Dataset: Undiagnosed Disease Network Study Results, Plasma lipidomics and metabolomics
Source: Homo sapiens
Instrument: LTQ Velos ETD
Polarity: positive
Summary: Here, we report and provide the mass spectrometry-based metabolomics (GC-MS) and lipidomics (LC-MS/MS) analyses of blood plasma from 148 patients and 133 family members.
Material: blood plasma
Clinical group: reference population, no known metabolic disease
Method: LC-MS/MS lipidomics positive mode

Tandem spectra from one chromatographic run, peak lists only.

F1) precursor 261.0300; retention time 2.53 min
{"msms": [[183.0313, 95], [228.9889, 100]]}

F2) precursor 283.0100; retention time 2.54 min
{"msms": [[89.1075, 58], [133.0484, 94], [177.0878, 100], [195.1092, 22], [209.1502, 8], [221.1774, 6], [223.1133, 8], [237.2027, 7], [239.1739, 23], [265.0984, 39]]}

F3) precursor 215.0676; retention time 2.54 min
{"msms": [[83.0935, 19], [97.0279, 11], [101.1141, 23], [119.0935, 100], [165.0535, 12]]}

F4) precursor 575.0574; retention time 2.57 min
{"msms": [[282.9519, 88], [315.0223, 100], [557.3643, 7]]}

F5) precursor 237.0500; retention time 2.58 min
{"msms": [[118.9896, 9], [123.1170, 12], [175.2208, 7], [177.1389, 16], [179.1255, 19], [191.2241, 10], [195.1194, 7], [205.0096, 39], [218.2352, 5], [219.1565, 100]]}

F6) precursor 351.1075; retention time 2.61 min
{"msms": [[123.1025, 45], [237.1314, 99], [249.1964, 29], [251.2138, 53], [263.1676, 53], [269.0476, 57], [277.2467, 23], [291.3211, 99], [293.2542, 47], [333.2381, 100]]}

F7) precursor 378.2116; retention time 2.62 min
{"msms": [[97.0633, 41], [99.0188, 85], [101.0895, 39], [113.0480, 37], [114.9754, 46], [157.1436, 45], [248.2408, 41], [318.1773, 41], [360.3802, 100], [361.2465, 81]]}

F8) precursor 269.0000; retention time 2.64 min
{"msms": [[104.9920, 100], [186.9119, 9], [186.9952, 30]]}

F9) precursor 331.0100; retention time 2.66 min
{"msms": [[104.9920, 5], [151.0516, 2], [235.1091, 3], [248.9664, 2], [249.1080, 2], [253.1195, 3], [262.9803, 2], [271.0909, 3], [298.9841, 2], [331.0102, 100]]}

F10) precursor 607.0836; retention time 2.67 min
{"msms": [[123.0414, 15], [128.9533, 100], [275.1146, 16], [276.1184, 14], [292.9599, 20], [309.1203, 34], [310.1239, 27], [321.1211, 14], [322.1228, 16], [562.2539, 12]]}

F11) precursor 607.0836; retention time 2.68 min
{"msms": [[315.0565, 100], [363.2047, 8], [407.2473, 8], [443.1576, 14], [477.3676, 16], [519.4116, 7], [525.1922, 42], [547.3195, 19], [549.2487, 8], [589.3639, 20]]}

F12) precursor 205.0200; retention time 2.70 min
{"msms": [[145.1047, 10], [147.0856, 23], [161.1643, 11], [163.2082, 13], [177.1410, 21], [187.2112, 42], [188.1811, 100]]}

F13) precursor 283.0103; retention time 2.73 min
{"msms": [[89.1021, 35], [123.1390, 20], [177.0773, 51], [195.1776, 34], [209.1154, 35], [221.2482, 14], [223.1515, 31], [225.2233, 13], [239.1708, 11], [265.1057, 100]]}

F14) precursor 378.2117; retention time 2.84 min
{"msms": [[97.1152, 40], [99.0596, 69], [113.0635, 40], [115.1497, 63], [157.2004, 40], [289.3236, 24], [318.1790, 34], [343.2440, 33], [360.3127, 73], [361.2846, 100]]}

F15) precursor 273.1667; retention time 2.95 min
{"msms": [[145.1814, 11], [185.1499, 9], [213.1322, 29], [215.1713, 25], [227.2292, 30], [231.1491, 19], [237.0962, 10], [245.1883, 13], [255.1273, 100], [256.2020, 54]]}

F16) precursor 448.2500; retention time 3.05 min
{"msms": [[99.0428, 14], [109.0627, 14], [113.0362, 15], [157.0702, 17], [169.0593, 29], [318.2235, 35], [371.1390, 15], [413.2643, 30], [430.3601, 45], [431.2444, 100]]}

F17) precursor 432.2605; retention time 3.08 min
{"msms": [[319.2350, 8], [321.0085, 10], [345.1938, 10], [373.2013, 22], [375.2477, 12], [377.2297, 9], [397.2626, 14], [398.2581, 11], [415.2329, 97], [416.2621, 100]]}

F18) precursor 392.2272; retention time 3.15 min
{"msms": [[97.0795, 21], [113.0791, 23], [123.1202, 13], [156.9853, 27], [262.1387, 12], [336.9968, 38], [357.1932, 33], [373.4442, 16], [374.2933, 74], [375.1819, 100]]}

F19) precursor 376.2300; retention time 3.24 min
{"msms": [[97.0707, 12], [99.0267, 36], [113.0894, 8], [157.1215, 48], [169.1541, 12], [191.0676, 16], [209.0910, 96], [341.0663, 49], [358.3163, 22], [359.1573, 100]]}

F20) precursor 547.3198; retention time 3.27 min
{"msms": [[417.3226, 46], [449.2608, 17], [459.3764, 18], [487.4085, 21], [489.3889, 14], [511.4267, 15], [512.4069, 22], [528.7689, 32], [529.4120, 100], [530.3629, 97]]}

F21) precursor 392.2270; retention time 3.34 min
{"msms": [[97.0624, 14], [99.0432, 28], [113.0213, 20], [115.0831, 14], [123.1137, 11], [157.0509, 26], [357.1807, 30], [374.2672, 57], [375.1328, 90], [392.2302, 100]]}

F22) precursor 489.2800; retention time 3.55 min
{"msms": [[359.2155, 6], [401.2762, 6], [429.1583, 6], [431.1882, 5], [453.3352, 5], [454.3325, 6], [471.2940, 45], [472.2773, 26], [480.8169, 29], [489.2844, 100]]}

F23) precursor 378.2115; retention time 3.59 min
{"msms": [[97.1215, 49], [99.0132, 62], [101.1043, 40], [113.1442, 39], [115.1207, 44], [141.1081, 38], [157.1368, 43], [248.1635, 41], [360.2698, 81], [361.2341, 100]]}

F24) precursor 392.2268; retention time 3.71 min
{"msms": [[97.0770, 21], [99.0141, 24], [113.0389, 20], [123.0685, 15], [149.1342, 11], [157.0643, 29], [329.2466, 12], [357.2568, 32], [374.2327, 55], [375.1579, 100]]}

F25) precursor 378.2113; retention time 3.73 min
{"msms": [[97.0959, 23], [99.0626, 43], [101.0581, 17], [111.1200, 19], [115.1335, 28], [157.1450, 17], [248.1784, 24], [360.2870, 45], [361.1725, 55], [378.2160, 100]]}

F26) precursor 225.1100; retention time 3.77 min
{"msms": [[54.9050, 23], [81.0784, 28], [123.1531, 10], [153.0495, 33], [165.1978, 17], [179.2076, 32], [183.1667, 11], [189.1627, 15], [197.1855, 11], [207.1440, 100]]}

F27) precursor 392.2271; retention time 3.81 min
{"msms": [[99.0404, 23], [113.0341, 22], [115.0936, 19], [127.0813, 11], [157.0771, 24], [262.1428, 11], [357.0815, 38], [374.2933, 63], [375.1960, 94], [392.2223, 100]]}

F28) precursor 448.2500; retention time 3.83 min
{"msms": [[99.0631, 12], [115.1131, 18], [141.0851, 10], [157.1675, 13], [169.1021, 27], [318.1968, 29], [413.3451, 26], [429.4903, 11], [430.3336, 34], [431.3154, 100]]}

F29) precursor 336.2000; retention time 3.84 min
{"msms": [[101.0642, 11], [124.0298, 8], [222.2128, 8], [248.1508, 11], [276.0857, 14], [290.2796, 8], [300.2297, 12], [301.1874, 13], [318.1800, 100], [319.1204, 37]]}

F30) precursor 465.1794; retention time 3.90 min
{"msms": [[387.1961, 63], [409.0890, 35], [433.1508, 100], [447.2524, 5]]}

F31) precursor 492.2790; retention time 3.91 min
{"msms": [[111.1124, 17], [113.1209, 17], [123.1091, 24], [157.0070, 17], [362.1903, 50], [432.2593, 33], [457.2582, 39], [473.5168, 20], [474.4241, 100], [475.2300, 100]]}

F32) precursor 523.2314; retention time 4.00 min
{"msms": [[335.2316, 13], [393.2861, 14], [409.1306, 15], [435.2857, 12], [463.1476, 28], [465.2289, 100], [477.3649, 12], [504.3322, 27], [505.3005, 69], [506.2320, 15]]}

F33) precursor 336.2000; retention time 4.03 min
{"msms": [[222.0891, 11], [248.1977, 7], [275.9645, 16], [278.2644, 9], [285.1952, 7], [290.2516, 7], [300.2749, 11], [301.1248, 7], [318.2209, 100], [319.1372, 31]]}

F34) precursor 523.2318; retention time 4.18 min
{"msms": [[293.2496, 8], [335.3047, 7], [351.1956, 6], [393.3012, 7], [409.2254, 8], [463.2328, 8], [465.1504, 100], [504.5543, 10], [505.3257, 18], [506.2358, 6]]}

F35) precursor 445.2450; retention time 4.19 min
{"msms": [[313.2310, 9], [357.2568, 9], [385.1645, 17], [399.3506, 11], [409.3061, 18], [410.2266, 15], [427.3233, 100], [428.2341, 63], [429.1740, 31], [436.8783, 30]]}

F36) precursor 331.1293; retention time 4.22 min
{"msms": [[83.0556, 9], [175.0126, 64], [180.9853, 6], [227.1031, 10], [231.0954, 36], [275.0796, 100], [313.2249, 22], [314.1885, 7]]}

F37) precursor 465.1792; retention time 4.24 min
{"msms": [[387.2161, 65], [409.1221, 47], [433.1357, 100]]}

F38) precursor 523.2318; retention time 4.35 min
{"msms": [[409.2810, 4], [463.1441, 8], [465.2076, 100], [505.2515, 13]]}

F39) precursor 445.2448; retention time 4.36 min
{"msms": [[291.1810, 11], [382.2396, 11], [385.3005, 12], [387.2625, 17], [399.1732, 10], [409.3174, 22], [427.1896, 100], [428.2173, 50], [429.1821, 48], [436.7234, 28]]}

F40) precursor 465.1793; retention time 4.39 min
{"msms": [[387.2308, 64], [409.1387, 38], [433.1755, 100]]}

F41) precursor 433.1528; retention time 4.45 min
{"msms": [[321.0834, 20], [347.1787, 5], [377.1165, 100]]}

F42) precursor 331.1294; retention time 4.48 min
{"msms": [[83.1022, 9], [101.1397, 4], [175.0175, 67], [181.0509, 7], [227.0635, 8], [231.0931, 39], [275.1049, 100], [313.1924, 9]]}

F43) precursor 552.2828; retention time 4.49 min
{"msms": [[465.1375, 100], [492.2430, 4], [533.3878, 5], [534.3059, 9], [535.2703, 8]]}

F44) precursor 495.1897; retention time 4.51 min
{"msms": [[369.2186, 11], [439.1435, 100], [495.1839, 42]]}

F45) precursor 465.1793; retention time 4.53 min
{"msms": [[387.2042, 63], [409.1115, 21], [433.1569, 100]]}

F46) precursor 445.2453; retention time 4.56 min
{"msms": [[357.3973, 18], [371.3008, 30], [381.3571, 17], [385.2001, 27], [399.3335, 20], [409.2838, 16], [410.2533, 30], [427.2573, 100], [428.3039, 98], [429.1523, 57]]}

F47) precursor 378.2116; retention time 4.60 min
{"msms": [[99.0175, 78], [111.1490, 45], [113.0859, 49], [115.0813, 59], [123.0943, 43], [141.1173, 45], [157.0445, 54], [248.1471, 58], [360.2657, 100], [361.2159, 94]]}

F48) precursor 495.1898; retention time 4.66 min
{"msms": [[369.2090, 10], [439.1562, 100]]}

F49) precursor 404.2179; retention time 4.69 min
{"msms": [[99.0903, 5], [123.1443, 5], [157.1056, 5], [341.2415, 7], [369.1714, 14], [386.3344, 14], [387.2256, 100], [404.2227, 26]]}

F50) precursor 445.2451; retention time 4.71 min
{"msms": [[267.1685, 11], [273.2638, 11], [333.3022, 19], [403.3058, 11], [409.2635, 15], [417.3370, 15], [427.3273, 100], [428.3178, 32], [429.1235, 17], [436.8106, 19]]}

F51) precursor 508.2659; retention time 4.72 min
{"msms": [[122.0402, 100], [378.2336, 5], [448.3635, 5], [453.1686, 5], [473.3385, 5], [489.5111, 7], [490.3517, 22], [491.3357, 13]]}

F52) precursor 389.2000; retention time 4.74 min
{"msms": [[332.1334, 32], [333.1356, 100], [389.1977, 33]]}

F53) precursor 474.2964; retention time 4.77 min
{"msms": [[123.0473, 8], [255.1075, 9], [387.2715, 26], [397.3104, 6], [414.1615, 4], [423.2539, 7], [439.3391, 23], [455.2990, 9], [456.4051, 29], [457.2987, 100]]}

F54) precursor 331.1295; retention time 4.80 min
{"msms": [[83.0635, 9], [175.0230, 69], [181.1312, 7], [227.0494, 8], [231.0312, 39], [275.0239, 100], [313.2002, 9]]}

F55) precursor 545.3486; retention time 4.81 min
{"msms": [[267.2607, 6], [415.2777, 13], [457.1999, 8], [485.1745, 17], [487.4845, 8], [509.4258, 11], [510.3774, 9], [527.3761, 60], [528.3842, 30], [545.3425, 100]]}

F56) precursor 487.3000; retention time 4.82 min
{"msms": [[319.1090, 11], [375.1714, 100], [431.2341, 28]]}

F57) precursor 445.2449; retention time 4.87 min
{"msms": [[313.2937, 7], [385.2213, 14], [387.3629, 14], [399.3402, 7], [409.3071, 16], [410.3123, 10], [427.3175, 100], [428.2581, 45], [429.1234, 36], [436.8899, 33]]}

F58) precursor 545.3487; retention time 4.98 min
{"msms": [[355.2463, 19], [415.3958, 26], [447.0714, 21], [485.3665, 24], [487.3779, 22], [501.3612, 18], [510.4446, 45], [526.4449, 19], [527.4233, 100], [528.4243, 70]]}

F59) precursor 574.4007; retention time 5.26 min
{"msms": [[123.0756, 6], [179.1035, 6], [401.2709, 10], [444.3603, 9], [497.4303, 11], [514.2662, 7], [539.1984, 65], [555.3906, 10], [556.4254, 39], [557.3290, 100]]}

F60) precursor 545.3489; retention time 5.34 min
{"msms": [[322.2877, 8], [391.6689, 4], [485.0855, 13], [487.3719, 5], [499.5520, 7], [526.7020, 8], [527.5304, 24], [528.3331, 16], [536.3145, 100], [536.9832, 50]]}
